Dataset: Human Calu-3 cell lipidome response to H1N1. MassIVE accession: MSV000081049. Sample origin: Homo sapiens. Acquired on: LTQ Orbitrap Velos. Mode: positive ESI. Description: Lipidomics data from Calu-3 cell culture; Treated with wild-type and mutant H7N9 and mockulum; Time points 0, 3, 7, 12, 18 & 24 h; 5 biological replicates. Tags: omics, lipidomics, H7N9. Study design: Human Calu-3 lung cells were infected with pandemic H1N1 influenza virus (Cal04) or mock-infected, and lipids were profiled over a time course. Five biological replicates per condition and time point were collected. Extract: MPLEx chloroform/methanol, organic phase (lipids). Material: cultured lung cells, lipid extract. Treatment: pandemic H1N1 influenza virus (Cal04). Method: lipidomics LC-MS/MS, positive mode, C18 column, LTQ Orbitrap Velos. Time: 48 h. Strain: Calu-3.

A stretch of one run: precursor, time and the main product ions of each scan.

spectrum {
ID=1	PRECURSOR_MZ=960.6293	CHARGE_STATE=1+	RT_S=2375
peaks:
444.3969 ... 24
461.2684 ... 29
592.1139 ... 28
763.6344 ... 23
786.6941 ... 23
794.4575 ... 54
840.3289 ... 26
873.4387 ... 67
875.1345 ... 72
876.3499 ... 28
901.2778 ... 23
907.2362 ... 32
915.8099 ... 28
917.4673 ... 32
920.0966 ... 91
931.5972 ... 36
942.7499 ... 84
943.6467 ... 100
}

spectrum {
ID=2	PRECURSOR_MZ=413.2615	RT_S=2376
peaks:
111.0012 ... 7
129.0462 ... 19
255.1871 ... 42
269.1897 ... 57
273.2509 ... 18
287.2857 ... 14
301.1108 ... 83
313.2580 ... 22
328.0742 ... 5
343.1757 ... 6
353.2056 ... 21
370.9702 ... 14
372.2490 ... 7
377.3582 ... 8
385.8061 ... 5
395.3646 ... 100
396.3303 ... 18
404.7228 ... 7
}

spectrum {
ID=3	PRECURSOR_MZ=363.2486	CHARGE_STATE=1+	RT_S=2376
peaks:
109.0998 ... 11
121.0995 ... 7
123.1158 ... 7
149.0212 ... 100
173.0316 ... 6
226.7514 ... 5
231.9178 ... 16
236.1621 ... 7
242.9474 ... 7
251.0432 ... 13
271.9605 ... 8
282.8120 ... 5
322.8472 ... 31
340.8409 ... 6
345.2486 ... 7
}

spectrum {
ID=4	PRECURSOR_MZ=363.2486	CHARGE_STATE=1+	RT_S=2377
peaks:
148.9852 ... 20
195.0454 ... 5
205.2448 ... 2
233.0865 ... 2
247.0514 ... 100
265.1804 ... 22
303.1200 ... 10
305.2205 ... 2
307.1110 ... 7
317.2783 ... 5
320.1415 ... 2
321.2337 ... 2
327.1857 ... 6
328.1391 ... 2
331.2383 ... 2
345.1531 ... 25
346.2500 ... 6
355.2919 ... 3
}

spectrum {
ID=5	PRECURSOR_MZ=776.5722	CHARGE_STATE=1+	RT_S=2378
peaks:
184.0287 ... 61
534.9352 ... 7
591.6792 ... 32
594.5532 ... 5
604.4700 ... 9
636.5924 ... 10
678.4355 ... 10
689.4071 ... 13
698.5526 ... 6
701.6288 ... 6
705.7689 ... 5
714.1887 ... 12
728.9409 ... 6
732.4347 ... 8
733.5590 ... 8
758.5865 ... 100
759.5940 ... 21
766.7224 ... 12
}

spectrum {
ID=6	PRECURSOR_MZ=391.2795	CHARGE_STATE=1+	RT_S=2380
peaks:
113.0716 ... 29
148.9818 ... 86
166.9567 ... 19
251.0613 ... 4
261.1169 ... 23
279.0825 ... 100
373.3654 ... 5
374.2955 ... 1
}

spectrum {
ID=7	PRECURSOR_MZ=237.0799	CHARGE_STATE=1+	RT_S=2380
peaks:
116.9665 ... 79
134.9768 ... 10
152.9871 ... 3
195.0333 ... 100
227.9220 ... 2
237.0800 ... 7
}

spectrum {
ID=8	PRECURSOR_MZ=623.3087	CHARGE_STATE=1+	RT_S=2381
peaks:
184.0705 ... 5
215.1399 ... 3
216.1432 ... 4
223.0490 ... 4
271.2019 ... 6
272.2049 ... 8
273.2077 ... 5
279.1105 ... 3
280.1139 ... 5
336.1754 ... 3
337.1786 ... 4
433.1476 ... 4
434.1509 ... 11
435.1528 ... 12
455.1216 ... 4
510.1809 ... 6
511.1829 ... 13
623.3074 ... 100
}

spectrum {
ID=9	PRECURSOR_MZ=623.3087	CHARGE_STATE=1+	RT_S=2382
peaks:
242.1944 ... 4
271.1988 ... 6
272.1718 ... 4
273.1685 ... 5
280.1718 ... 4
335.1592 ... 4
336.1671 ... 10
337.2058 ... 10
434.2346 ... 7
435.2191 ... 7
455.1854 ... 3
509.1999 ... 3
510.2138 ... 17
511.2452 ... 29
565.4251 ... 4
566.2955 ... 28
567.3142 ... 100
605.4440 ... 4
}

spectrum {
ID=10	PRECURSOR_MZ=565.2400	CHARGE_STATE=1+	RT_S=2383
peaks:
133.0830 ... 9
159.0779 ... 17
171.1354 ... 23
193.0386 ... 9
213.1610 ... 11
215.1399 ... 42
223.0484 ... 80
241.0603 ... 9
269.0454 ... 10
271.2018 ... 52
279.1103 ... 75
297.1222 ... 10
335.1723 ... 32
377.0853 ... 18
397.0570 ... 10
453.1164 ... 57
509.1769 ... 100
565.2385 ... 56
}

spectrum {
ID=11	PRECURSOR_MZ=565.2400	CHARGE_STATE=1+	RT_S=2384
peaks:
215.0397 ... 3
241.1982 ... 4
271.1619 ... 10
279.1936 ... 4
335.1690 ... 22
371.0323 ... 25
395.9714 ... 2
453.1861 ... 6
480.0715 ... 3
505.2295 ... 4
507.4301 ... 6
509.1960 ... 100
521.1011 ... 4
522.0844 ... 3
546.7260 ... 12
547.5034 ... 23
548.3889 ... 19
556.7308 ... 3
}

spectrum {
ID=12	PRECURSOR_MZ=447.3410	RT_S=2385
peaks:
141.1109 ... 59
249.1837 ... 9
289.1973 ... 70
307.2136 ... 48
341.3397 ... 9
379.8458 ... 12
381.3418 ... 12
387.0715 ... 29
389.1957 ... 12
390.9803 ... 14
405.6571 ... 10
411.3644 ... 15
429.2816 ... 100
430.4194 ... 22
431.0766 ... 49
433.2715 ... 18
439.1061 ... 9
447.3413 ... 81
}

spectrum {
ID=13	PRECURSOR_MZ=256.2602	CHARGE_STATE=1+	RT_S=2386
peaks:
124.1140 ... 7
139.1408 ... 2
149.1049 ... 3
167.0895 ... 3
171.1753 ... 4
183.2316 ... 5
195.1257 ... 5
199.0121 ... 5
209.2488 ... 4
211.2361 ... 3
212.1255 ... 5
213.1056 ... 2
214.0542 ... 9
215.0616 ... 3
228.2519 ... 16
229.2315 ... 2
238.1838 ... 100
239.2713 ... 68
}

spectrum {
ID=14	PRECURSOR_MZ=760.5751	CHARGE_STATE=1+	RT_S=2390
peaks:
184.0099 ... 100
280.9750 ... 4
282.0923 ... 2
283.0333 ... 3
429.1700 ... 3
431.1276 ... 2
496.3690 ... 4
503.2902 ... 3
504.3087 ... 4
505.3453 ... 6
522.3711 ... 17
547.4119 ... 4
575.6531 ... 7
619.6343 ... 8
676.2769 ... 3
725.6652 ... 2
742.6094 ... 16
743.6935 ... 4
}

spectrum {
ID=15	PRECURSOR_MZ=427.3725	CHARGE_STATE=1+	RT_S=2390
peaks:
95.0844 ... 3
101.0584 ... 45
107.1277 ... 2
111.0425 ... 100
119.1134 ... 2
129.0529 ... 68
147.0632 ... 7
180.1515 ... 2
194.9927 ... 4
228.9969 ... 4
261.1027 ... 2
263.0556 ... 4
265.0694 ... 5
269.2074 ... 7
279.0854 ... 4
297.0602 ... 3
401.7306 ... 2
413.9839 ... 2
}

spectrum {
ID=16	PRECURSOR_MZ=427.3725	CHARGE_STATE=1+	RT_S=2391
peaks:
111.0889 ... 3
128.9920 ... 12
141.1437 ... 1
227.2574 ... 1
269.1709 ... 100
287.2123 ... 29
315.3118 ... 2
329.2270 ... 1
367.2407 ... 4
409.3229 ... 7
410.3391 ... 5
}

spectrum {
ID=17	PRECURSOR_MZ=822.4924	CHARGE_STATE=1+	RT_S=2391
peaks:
146.9797 ... 1
152.0046 ... 4
184.0704 ... 12
201.0854 ... 4
219.1711 ... 8
241.1542 ... 1
257.1462 ... 2
330.1008 ... 1
370.1682 ... 8
386.1628 ... 53
548.2704 ... 2
588.3322 ... 3
604.3266 ... 49
639.4938 ... 2
710.3767 ... 1
724.4164 ... 2
766.4311 ... 4
822.4897 ... 100
}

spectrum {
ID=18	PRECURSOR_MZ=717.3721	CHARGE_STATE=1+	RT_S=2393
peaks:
159.0786 ... 2
161.0936 ... 5
163.1094 ... 13
177.0881 ... 7
179.1039 ... 5
184.0703 ... 27
185.0744 ... 2
203.1390 ... 2
217.1552 ... 20
219.0556 ... 1
219.1708 ... 100
220.0928 ... 5
263.0982 ... 2
306.1020 ... 1
396.4543 ... 1
442.0664 ... 1
482.1862 ... 1
700.0448 ... 1
}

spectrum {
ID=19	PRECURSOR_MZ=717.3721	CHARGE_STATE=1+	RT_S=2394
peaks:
184.0307 ... 27
217.1370 ... 100
219.2549 ... 28
433.3271 ... 13
482.1976 ... 100
484.3248 ... 25
522.3828 ... 40
576.6313 ... 15
632.0760 ... 24
644.3057 ... 28
656.6089 ... 32
657.4438 ... 27
672.8728 ... 13
673.5215 ... 18
680.9620 ... 14
682.7025 ... 18
699.5519 ... 85
700.5928 ... 74
}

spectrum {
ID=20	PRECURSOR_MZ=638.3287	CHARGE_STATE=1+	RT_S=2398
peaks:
283.1061 ... 3
309.1417 ... 4
369.2384 ... 3
393.1977 ... 3
415.2217 ... 3
433.3379 ... 3
465.3446 ... 3
493.3462 ... 3
517.3740 ... 8
519.1988 ... 4
537.9926 ... 6
568.7158 ... 4
581.4731 ... 4
582.3176 ... 17
583.3923 ... 100
594.7993 ... 3
621.2805 ... 19
622.4285 ... 24
}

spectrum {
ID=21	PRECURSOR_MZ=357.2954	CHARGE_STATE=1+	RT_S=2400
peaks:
96.9588 ... 2
115.0374 ... 40
128.9519 ... 4
137.0012 ... 2
148.9526 ... 2
227.9217 ... 16
229.1227 ... 2
237.9184 ... 4
267.9635 ... 28
276.8112 ... 4
285.0020 ... 3
287.0041 ... 9
298.8425 ... 3
316.8535 ... 100
317.8558 ... 3
326.8488 ... 24
338.3387 ... 4
339.3395 ... 28
}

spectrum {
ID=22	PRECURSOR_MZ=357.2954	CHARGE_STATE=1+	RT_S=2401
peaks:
113.1371 ... 7
114.9927 ... 40
132.9248 ... 27
217.0468 ... 4
227.0266 ... 13
245.1092 ... 100
247.2699 ... 2
265.3074 ... 4
269.1169 ... 3
275.2452 ... 2
285.2473 ... 2
296.9011 ... 16
313.0945 ... 4
315.1239 ... 4
338.7482 ... 8
339.3956 ... 46
340.2377 ... 5
347.7833 ... 2
}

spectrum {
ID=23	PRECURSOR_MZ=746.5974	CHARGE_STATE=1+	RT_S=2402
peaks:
183.9987 ... 100
184.9672 ... 2
339.2966 ... 3
407.3046 ... 2
496.2061 ... 2
547.4045 ... 6
561.4690 ... 4
605.6232 ... 18
649.3356 ... 4
661.2463 ... 3
686.3695 ... 2
688.4103 ... 2
703.5554 ... 3
728.3693 ... 9
729.4279 ... 15
730.3715 ... 2
734.5837 ... 4
738.2330 ... 4
}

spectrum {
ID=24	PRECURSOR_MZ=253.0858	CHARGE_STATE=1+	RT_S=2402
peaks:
95.0844 ... 9
98.9826 ... 8
108.9251 ... 65
109.0996 ... 8
116.9664 ... 48
123.1150 ... 7
126.9354 ... 12
132.9613 ... 21
133.0990 ... 6
150.9535 ... 21
168.9816 ... 100
192.9999 ... 18
195.0330 ... 36
196.1675 ... 8
211.0281 ... 10
229.9201 ... 57
235.2005 ... 8
239.9152 ... 12
}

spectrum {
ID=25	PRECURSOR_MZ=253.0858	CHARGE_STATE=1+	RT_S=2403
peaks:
113.1326 ... 3
115.0488 ... 2
147.1618 ... 5
151.1858 ... 4
152.9732 ... 5
169.0248 ... 5
175.0041 ... 7
177.0956 ... 4
192.9550 ... 32
195.0261 ... 100
197.0740 ... 3
207.1541 ... 18
210.0157 ... 2
211.0226 ... 81
217.1212 ... 18
221.0290 ... 2
225.1395 ... 8
235.1577 ... 99
}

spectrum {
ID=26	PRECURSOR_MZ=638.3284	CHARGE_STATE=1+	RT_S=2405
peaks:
526.1878 ... 3
552.9399 ... 1
580.7449 ... 3
581.3806 ... 12
582.2888 ... 77
620.5380 ... 7
621.3515 ... 100
622.4692 ... 3
629.6392 ... 1
}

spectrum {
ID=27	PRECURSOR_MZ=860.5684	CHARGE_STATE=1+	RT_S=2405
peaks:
147.1565 ... 6
184.0706 ... 100
185.0746 ... 11
207.9953 ... 29
252.2663 ... 14
263.2524 ... 7
264.2650 ... 36
279.1929 ... 6
351.7814 ... 6
431.1947 ... 6
518.4812 ... 9
562.5147 ... 5
565.2289 ... 11
585.2050 ... 7
741.6938 ... 6
773.4987 ... 37
}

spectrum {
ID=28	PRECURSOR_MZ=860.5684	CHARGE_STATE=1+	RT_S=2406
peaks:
184.1008 ... 8
411.1841 ... 9
518.4808 ... 17
520.3022 ... 6
619.6975 ... 6
675.6664 ... 34
683.2139 ... 7
697.6768 ... 9
698.6301 ... 20
741.4532 ... 8
773.5964 ... 100
775.5101 ... 10
780.1461 ... 8
797.6616 ... 6
800.5730 ... 8
801.3984 ... 7
842.5343 ... 54
843.4531 ... 25
}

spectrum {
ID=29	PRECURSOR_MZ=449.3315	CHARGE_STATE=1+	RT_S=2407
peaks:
265.2751 ... 13
291.1581 ... 9
311.1805 ... 10
319.2838 ... 10
347.0544 ... 16
362.1541 ... 10
365.0051 ... 12
375.3404 ... 19
389.2095 ... 37
390.2004 ... 15
393.0873 ... 83
405.3763 ... 12
413.4897 ... 12
418.2864 ... 12
423.9187 ... 10
431.4225 ... 100
432.3488 ... 28
440.2918 ... 11
}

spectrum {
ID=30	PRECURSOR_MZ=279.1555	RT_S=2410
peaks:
103.0889 ... 4
123.1192 ... 1
139.1294 ... 1
147.0237 ... 4
148.9494 ... 18
167.0370 ... 9
181.1144 ... 2
195.1487 ... 2
199.1258 ... 2
205.0453 ... 100
219.1770 ... 9
223.1901 ... 4
225.0451 ... 2
233.0773 ... 12
243.2169 ... 15
251.0654 ... 7
261.2590 ... 43
264.1655 ... 2
}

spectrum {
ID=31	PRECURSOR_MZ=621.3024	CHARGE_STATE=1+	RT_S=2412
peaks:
271.1707 ... 1
321.0247 ... 1
335.1849 ... 2
363.2411 ... 1
377.0804 ... 4
433.2266 ... 2
453.2036 ... 1
509.2195 ... 15
565.2709 ... 100
565.9201 ... 4
591.3050 ... 4
621.3085 ... 50
}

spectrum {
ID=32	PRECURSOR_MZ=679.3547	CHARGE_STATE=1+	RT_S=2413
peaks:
184.0718 ... 41
330.9527 ... 10
520.6845 ... 10
561.3432 ... 8
574.8576 ... 7
594.2679 ... 10
595.5056 ... 8
607.3386 ... 8
617.4915 ... 15
619.4214 ... 7
621.5515 ... 7
633.4959 ... 8
643.5317 ... 18
644.3284 ... 9
660.7223 ... 34
661.5143 ... 100
662.4988 ... 87
671.1035 ... 8
}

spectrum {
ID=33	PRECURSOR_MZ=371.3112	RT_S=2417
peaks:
111.0723 ... 3
128.9756 ... 22
146.9636 ... 22
194.9901 ... 6
239.2571 ... 1
241.0894 ... 36
253.0396 ... 1
259.1326 ... 100
289.2812 ... 1
295.0820 ... 3
307.2539 ... 1
311.0084 ... 4
328.9844 ... 25
329.8929 ... 2
342.2328 ... 1
353.1374 ... 15
354.1198 ... 4
355.1043 ... 35
}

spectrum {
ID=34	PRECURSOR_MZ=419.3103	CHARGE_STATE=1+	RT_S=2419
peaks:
85.0813 ... 8
127.0128 ... 45
141.1172 ... 2
148.9449 ... 8
261.1049 ... 6
275.0856 ... 100
289.1231 ... 5
293.0702 ... 23
307.1216 ... 2
401.3733 ... 2
}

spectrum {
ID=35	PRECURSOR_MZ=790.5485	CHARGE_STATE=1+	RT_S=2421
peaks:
125.1107 ... 3
133.0845 ... 4
165.0244 ... 4
176.8271 ... 3
184.0705 ... 100
185.0739 ... 11
186.0750 ... 6
272.9884 ... 4
311.0485 ... 4
328.2531 ... 4
363.4112 ... 3
546.2725 ... 4
605.5433 ... 6
668.6424 ... 4
669.5275 ... 4
}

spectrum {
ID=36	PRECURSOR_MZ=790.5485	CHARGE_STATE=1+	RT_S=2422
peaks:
183.9831 ... 3
186.0002 ... 4
283.2928 ... 2
421.7354 ... 3
461.1693 ... 3
526.6885 ... 2
583.4978 ... 3
591.4755 ... 6
605.5786 ... 100
649.5607 ... 2
730.6932 ... 3
731.6398 ... 16
747.4216 ... 6
763.3763 ... 4
771.4995 ... 4
772.5237 ... 12
773.5999 ... 9
781.9666 ... 5
}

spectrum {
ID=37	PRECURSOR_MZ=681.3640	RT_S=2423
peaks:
369.0410 ... 18
496.5190 ... 16
551.4313 ... 13
593.0115 ... 12
596.0929 ... 36
597.0508 ... 12
618.1230 ... 16
621.4539 ... 100
623.3795 ... 36
624.2791 ... 13
626.9465 ... 21
637.5823 ... 14
639.1680 ... 26
644.8502 ... 14
663.4246 ... 91
664.3796 ... 24
665.0620 ... 16
672.7338 ... 40
}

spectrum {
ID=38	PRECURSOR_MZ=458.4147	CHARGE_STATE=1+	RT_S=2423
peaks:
95.0844 ... 2
98.0952 ... 19
109.0995 ... 1
116.1055 ... 23
156.1360 ... 14
174.1464 ... 100
192.1568 ... 2
325.3057 ... 52
440.4064 ... 2
458.4144 ... 20
}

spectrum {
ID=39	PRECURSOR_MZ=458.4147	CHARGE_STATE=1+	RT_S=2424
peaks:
156.1351 ... 6
174.0803 ... 70
207.1380 ... 2
325.3112 ... 100
326.2395 ... 4
339.3083 ... 3
373.1982 ... 3
398.2757 ... 5
399.1371 ... 2
400.3248 ... 2
402.1187 ... 2
422.2365 ... 3
423.1077 ... 2
439.6905 ... 2
440.4121 ... 13
441.3196 ... 43
444.4246 ... 2
449.7357 ... 5
}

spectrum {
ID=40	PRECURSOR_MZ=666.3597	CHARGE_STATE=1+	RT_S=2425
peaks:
121.0110 ... 3
167.0965 ... 3
184.0704 ... 19
209.1925 ... 3
271.2017 ... 5
276.9926 ... 3
279.1109 ... 5
311.2881 ... 8
335.1732 ... 7
387.2950 ... 3
408.9211 ... 3
409.9731 ... 3
433.1513 ... 6
453.1186 ... 7
509.1770 ... 41
542.4851 ... 9
565.2395 ... 14
621.3004 ... 100
}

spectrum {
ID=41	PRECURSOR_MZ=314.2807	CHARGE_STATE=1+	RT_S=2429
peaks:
109.1020 ... 9
123.1055 ... 8
129.1651 ... 20
147.0065 ... 8
149.0351 ... 10
185.0176 ... 7
187.2081 ... 7
202.2422 ... 15
205.2067 ... 10
206.1339 ... 11
254.0877 ... 36
256.1829 ... 12
268.2698 ... 8
271.2656 ... 12
282.3116 ... 15
296.1996 ... 78
297.2885 ... 100
305.9222 ... 8
}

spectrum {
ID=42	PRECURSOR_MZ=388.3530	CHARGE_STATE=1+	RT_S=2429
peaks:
95.0844 ... 1
105.0685 ... 29
122.0948 ... 55
133.0841 ... 1
284.2905 ... 1
388.3523 ... 100
}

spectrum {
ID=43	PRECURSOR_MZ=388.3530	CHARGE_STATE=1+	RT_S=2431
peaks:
105.0837 ... 16
122.0789 ... 39
172.0828 ... 1
258.2008 ... 2
278.0309 ... 1
298.1577 ... 1
299.3449 ... 1
303.0182 ... 1
328.2511 ... 2
329.3311 ... 1
336.1620 ... 1
343.1292 ... 1
346.9665 ... 1
353.0047 ... 2
370.2137 ... 6
371.2687 ... 31
388.3526 ... 100
}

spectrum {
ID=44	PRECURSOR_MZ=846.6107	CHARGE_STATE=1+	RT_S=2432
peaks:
482.4816 ... 5
503.5677 ... 4
639.5840 ... 4
661.0088 ... 6
661.6187 ... 100
672.6267 ... 4
689.6941 ... 5
719.5430 ... 6
759.7179 ... 7
760.5951 ... 5
761.5602 ... 6
774.6787 ... 4
783.5532 ... 6
786.5897 ... 6
787.6410 ... 10
803.2827 ... 5
811.5326 ... 5
828.6823 ... 13
}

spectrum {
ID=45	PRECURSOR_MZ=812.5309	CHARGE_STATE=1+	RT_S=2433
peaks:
184.0832 ... 7
207.9691 ... 51
605.5753 ... 84
627.5082 ... 42
647.4999 ... 6
671.6360 ... 5
692.4987 ... 5
700.3306 ... 26
714.6123 ... 44
725.6144 ... 81
727.4373 ... 10
753.5778 ... 12
755.8031 ... 6
756.4399 ... 100
757.4573 ... 5
780.3940 ... 6
794.0968 ... 6
795.5646 ... 16
}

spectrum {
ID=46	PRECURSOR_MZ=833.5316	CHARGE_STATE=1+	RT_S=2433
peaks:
133.9715 ... 6
135.1164 ... 6
140.0570 ... 6
184.0705 ... 100
185.0753 ... 12
207.9552 ... 6
259.9341 ... 6
328.3517 ... 5
356.2071 ... 6
389.7708 ... 6
404.2489 ... 6
410.7162 ... 6
440.2293 ... 7
605.1764 ... 6
695.0541 ... 5
707.5172 ... 6
711.6003 ... 6
746.4673 ... 35
}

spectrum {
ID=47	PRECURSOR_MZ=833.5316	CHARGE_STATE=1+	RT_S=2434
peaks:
184.0655 ... 19
341.2203 ... 12
356.2125 ... 28
396.2680 ... 17
429.1273 ... 10
503.2958 ... 15
528.3506 ... 12
555.4171 ... 11
648.4537 ... 13
735.9835 ... 9
746.6318 ... 100
748.4774 ... 22
760.5183 ... 14
770.5707 ... 13
774.7504 ... 31
803.3475 ... 9
815.6777 ... 20
816.5472 ... 11
}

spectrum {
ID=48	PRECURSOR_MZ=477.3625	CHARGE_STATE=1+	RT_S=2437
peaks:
155.0676 ... 7
210.1144 ... 7
230.1640 ... 9
357.2316 ... 7
358.8352 ... 7
370.2088 ... 7
379.3077 ... 8
392.0432 ... 16
393.7645 ... 5
405.3101 ... 6
417.4046 ... 38
418.1574 ... 17
419.1868 ... 5
421.4274 ... 12
433.3110 ... 12
437.2906 ... 6
459.4961 ... 100
460.4861 ... 75
}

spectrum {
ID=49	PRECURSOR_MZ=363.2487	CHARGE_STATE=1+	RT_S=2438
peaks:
95.0842 ... 9
105.1169 ... 6
107.0833 ... 7
109.1001 ... 9
149.0210 ... 100
173.1509 ... 6
192.2065 ... 6
223.9779 ... 6
231.9214 ... 6
251.0423 ... 8
271.9614 ... 17
274.0215 ... 6
307.1050 ... 10
322.8479 ... 43
338.1832 ... 7
}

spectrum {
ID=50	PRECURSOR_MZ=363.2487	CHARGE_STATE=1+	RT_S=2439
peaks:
99.0534 ... 31
137.1071 ... 2
149.0023 ... 17
167.0403 ... 2
195.1450 ... 4
219.1417 ... 3
221.1655 ... 3
247.1247 ... 100
265.1831 ... 17
275.1327 ... 2
303.0656 ... 9
307.1945 ... 3
320.2934 ... 2
327.0988 ... 2
328.6813 ... 2
331.8669 ... 3
345.2221 ... 17
346.3354 ... 11
}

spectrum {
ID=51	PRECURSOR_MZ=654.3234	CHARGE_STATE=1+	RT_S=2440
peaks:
311.3369 ... 5
369.2217 ... 3
441.3086 ... 4
447.3150 ... 8
448.2327 ... 4
507.2171 ... 4
524.2267 ... 4
549.3708 ... 8
569.1483 ... 6
591.5327 ... 5
594.2538 ... 6
598.3764 ... 11
609.6846 ... 5
610.9517 ... 9
627.2900 ... 4
636.2285 ... 11
637.3363 ... 100
644.7960 ... 3
}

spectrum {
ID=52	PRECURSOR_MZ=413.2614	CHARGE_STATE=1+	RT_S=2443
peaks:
111.0528 ... 3
129.0562 ... 9
255.1502 ... 37
269.2473 ... 30
273.2703 ... 12
283.3127 ... 5
287.2968 ... 5
301.1485 ... 45
321.2807 ... 4
325.2159 ... 4
328.1159 ... 8
343.2791 ... 4
353.3088 ... 11
355.2431 ... 8
369.2537 ... 6
377.2464 ... 3
395.3950 ... 100
396.3340 ... 13
}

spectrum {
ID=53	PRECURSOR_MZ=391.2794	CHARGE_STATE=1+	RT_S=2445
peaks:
71.0515 ... 9
113.0502 ... 30
148.9499 ... 88
166.9420 ... 20
251.0478 ... 3
259.9431 ... 2
261.0277 ... 26
279.0816 ... 100
373.2981 ... 3
374.3233 ... 2
}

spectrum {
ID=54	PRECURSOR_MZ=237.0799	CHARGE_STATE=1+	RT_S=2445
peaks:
116.9665 ... 79
134.9768 ... 11
152.9870 ... 3
159.0129 ... 1
195.0333 ... 100
227.9223 ... 1
237.0800 ... 7
}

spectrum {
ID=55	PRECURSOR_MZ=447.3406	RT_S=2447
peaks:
85.0472 ... 7
99.1259 ... 8
141.0974 ... 61
159.1431 ... 6
274.1877 ... 6
289.0821 ... 100
307.1959 ... 61
345.9963 ... 7
361.8151 ... 11
387.1331 ... 16
389.2098 ... 10
402.4585 ... 10
405.4164 ... 11
411.3669 ... 10
429.3426 ... 54
430.0511 ... 23
431.0874 ... 45
438.2739 ... 23
}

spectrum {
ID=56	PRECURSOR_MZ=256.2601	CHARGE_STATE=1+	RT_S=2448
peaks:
81.0880 ... 3
115.9153 ... 5
138.0838 ... 3
141.0144 ... 3
146.0830 ... 4
152.0937 ... 2
187.1927 ... 4
196.1047 ... 29
197.1409 ... 5
198.0609 ... 3
198.9269 ... 9
210.0818 ... 11
214.1390 ... 6
214.9941 ... 3
220.1825 ... 36
221.1052 ... 8
238.1233 ... 100
239.1257 ... 59
}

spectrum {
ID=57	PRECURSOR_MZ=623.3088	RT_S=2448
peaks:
147.1149 ... 5
184.0706 ... 30
215.1395 ... 6
223.0474 ... 8
224.0512 ... 5
271.2021 ... 6
272.2057 ... 10
273.2089 ... 5
279.1101 ... 6
280.1134 ... 9
357.2675 ... 5
433.1497 ... 5
434.1506 ... 16
435.1534 ... 17
455.1218 ... 6
510.1814 ... 6
511.1829 ... 18
623.3071 ... 100
}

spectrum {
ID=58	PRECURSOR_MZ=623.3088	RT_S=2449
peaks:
184.0831 ... 8
271.2373 ... 6
272.1811 ... 7
273.2594 ... 9
335.1606 ... 7
336.2361 ... 15
337.3130 ... 40
434.2148 ... 9
435.2315 ... 11
509.3022 ... 7
510.1829 ... 13
511.3029 ... 27
563.4708 ... 9
566.4512 ... 26
567.2731 ... 100
605.4350 ... 11
606.4291 ... 12
623.3053 ... 88
}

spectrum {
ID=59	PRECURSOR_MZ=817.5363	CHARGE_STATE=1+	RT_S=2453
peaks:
433.2796 ... 30
505.3690 ... 100
563.2775 ... 21
632.5779 ... 20
641.4694 ... 21
650.4792 ... 18
688.5104 ... 49
697.2390 ... 19
718.7648 ... 17
743.5599 ... 29
744.5267 ... 24
757.7578 ... 19
758.7523 ... 34
759.8923 ... 16
772.2620 ... 21
773.4830 ... 19
799.6788 ... 49
800.8248 ... 43
}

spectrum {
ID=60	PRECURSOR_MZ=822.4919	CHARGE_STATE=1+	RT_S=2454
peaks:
184.0705 ... 7
219.1711 ... 11
257.1481 ... 1
343.1602 ... 1
386.1629 ... 46
604.3264 ... 45
639.4915 ... 1
822.4902 ... 100
}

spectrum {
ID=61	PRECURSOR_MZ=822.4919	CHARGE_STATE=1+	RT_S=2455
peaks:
386.1990 ... 29
604.3657 ... 100
735.5798 ... 3
763.5396 ... 5
779.7050 ... 1
}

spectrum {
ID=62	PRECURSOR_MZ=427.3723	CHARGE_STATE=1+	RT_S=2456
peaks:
101.0584 ... 53
109.0993 ... 3
111.0425 ... 100
129.0528 ... 64
147.0629 ... 7
252.2241 ... 2
269.2061 ... 2
306.9632 ... 2
324.3261 ... 2
380.3781 ... 2
383.0432 ... 2
}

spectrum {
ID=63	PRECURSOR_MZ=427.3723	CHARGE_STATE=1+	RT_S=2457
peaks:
111.0437 ... 2
128.9635 ... 12
141.1491 ... 1
147.1008 ... 1
251.2509 ... 1
269.1529 ... 100
287.1760 ... 26
315.2916 ... 2
343.0756 ... 1
367.1699 ... 1
409.2791 ... 7
410.3403 ... 3
418.4917 ... 1
}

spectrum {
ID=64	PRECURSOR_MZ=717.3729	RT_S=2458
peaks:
133.0836 ... 2
142.9624 ... 1
161.0936 ... 3
163.1092 ... 14
175.0722 ... 2
177.0881 ... 5
179.1037 ... 8
184.0706 ... 26
185.0739 ... 2
189.1601 ... 2
217.1553 ... 34
219.1710 ... 100
220.0947 ... 2
263.0983 ... 4
306.1040 ... 2
482.1851 ... 11
522.2466 ... 2
601.0610 ... 2
}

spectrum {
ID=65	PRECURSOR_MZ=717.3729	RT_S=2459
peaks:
184.0402 ... 22
217.1680 ... 84
219.1000 ... 60
466.3360 ... 10
482.2141 ... 91
484.2264 ... 18
503.3018 ... 13
504.3025 ... 9
522.3633 ... 21
601.2052 ... 17
619.2305 ... 11
631.9626 ... 12
644.4401 ... 33
654.0999 ... 9
657.5426 ... 15
659.3881 ... 10
699.1775 ... 100
700.4149 ... 65
}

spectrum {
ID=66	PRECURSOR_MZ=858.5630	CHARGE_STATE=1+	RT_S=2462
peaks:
184.1170 ... 71
311.2653 ... 26
673.6340 ... 100
674.3688 ... 25
721.2936 ... 27
752.4716 ... 35
770.4867 ... 29
771.4508 ... 61
773.6876 ... 34
799.5665 ... 56
800.5447 ... 79
809.1760 ... 26
814.4264 ... 31
815.7672 ... 32
822.7722 ... 45
826.7222 ... 40
840.5426 ... 37
841.5615 ... 44
}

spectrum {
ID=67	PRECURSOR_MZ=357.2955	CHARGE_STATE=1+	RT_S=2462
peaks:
115.0374 ... 24
209.9099 ... 2
227.9219 ... 22
237.9167 ... 6
265.9378 ... 2
267.9638 ... 29
268.9913 ... 4
276.8118 ... 5
279.9524 ... 3
285.0056 ... 6
286.0051 ... 4
287.0029 ... 28
288.0020 ... 3
298.8433 ... 3
316.8537 ... 100
317.8570 ... 5
326.8491 ... 19
327.8506 ... 2
}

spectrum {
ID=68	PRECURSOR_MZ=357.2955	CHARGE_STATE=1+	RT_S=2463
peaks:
87.0778 ... 4
113.1333 ... 7
115.0074 ... 33
132.9429 ... 15
227.1319 ... 20
243.9930 ... 2
245.1233 ... 100
254.1657 ... 2
265.1638 ... 2
268.9668 ... 3
270.0497 ... 4
297.0904 ... 8
299.0822 ... 4
311.2447 ... 2
313.1541 ... 3
339.1483 ... 22
340.2167 ... 11
348.7563 ... 5
}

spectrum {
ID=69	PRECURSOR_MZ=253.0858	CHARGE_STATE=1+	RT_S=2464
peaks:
95.0844 ... 10
98.9832 ... 7
108.9252 ... 77
109.0998 ... 12
116.9665 ... 59
126.9353 ... 15
132.9611 ... 26
138.9906 ... 6
150.9535 ... 15
150.9713 ... 6
168.9817 ... 100
193.0001 ... 13
195.0333 ... 35
196.1672 ... 10
217.1911 ... 6
229.9204 ... 68
235.1985 ... 7
239.9158 ... 16
}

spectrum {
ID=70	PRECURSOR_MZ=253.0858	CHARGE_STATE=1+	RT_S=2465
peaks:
135.1556 ... 3
137.1140 ... 4
147.0776 ... 4
151.1395 ... 3
169.0827 ... 4
174.9888 ... 3
177.0416 ... 4
183.1429 ... 3
193.0018 ... 40
194.9994 ... 100
196.0985 ... 5
197.1383 ... 3
207.1688 ... 16
210.9877 ... 61
217.2404 ... 11
221.1317 ... 4
235.2158 ... 87
236.1020 ... 9
}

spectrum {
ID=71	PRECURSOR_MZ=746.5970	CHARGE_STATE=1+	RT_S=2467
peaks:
184.0117 ... 100
185.0060 ... 3
339.3894 ... 4
383.3234 ... 2
465.3404 ... 2
482.3991 ... 4
547.3682 ... 9
605.5857 ... 20
631.4132 ... 3
661.1194 ... 4
686.3551 ... 2
690.4170 ... 4
702.1121 ... 3
703.5042 ... 2
711.5118 ... 3
727.8842 ... 5
728.6008 ... 15
729.5905 ... 16
}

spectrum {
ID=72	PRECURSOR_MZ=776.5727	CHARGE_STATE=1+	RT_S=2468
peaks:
184.0012 ... 43
184.9618 ... 3
301.2177 ... 3
522.3032 ... 4
541.3000 ... 3
591.5223 ... 22
593.1003 ... 4
635.6490 ... 4
650.6473 ... 4
676.0383 ... 3
717.6360 ... 5
731.9772 ... 5
740.5690 ... 3
749.5723 ... 5
758.6954 ... 100
759.5690 ... 3
768.0601 ... 6
771.4832 ... 4
}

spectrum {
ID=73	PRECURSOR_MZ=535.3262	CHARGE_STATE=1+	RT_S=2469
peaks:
367.1406 ... 11
423.2024 ... 100
479.2636 ... 24
535.3237 ... 2
}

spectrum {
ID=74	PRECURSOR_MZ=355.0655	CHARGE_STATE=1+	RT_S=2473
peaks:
103.0525 ... 20
104.0763 ... 3
175.1741 ... 16
199.1509 ... 5
239.0492 ... 3
253.1467 ... 3
255.1096 ... 12
267.0014 ... 100
268.0150 ... 6
269.7323 ... 5
285.0145 ... 9
295.1783 ... 8
299.1614 ... 7
311.2311 ... 5
318.9327 ... 4
337.1683 ... 65
338.2814 ... 12
339.0898 ... 6
}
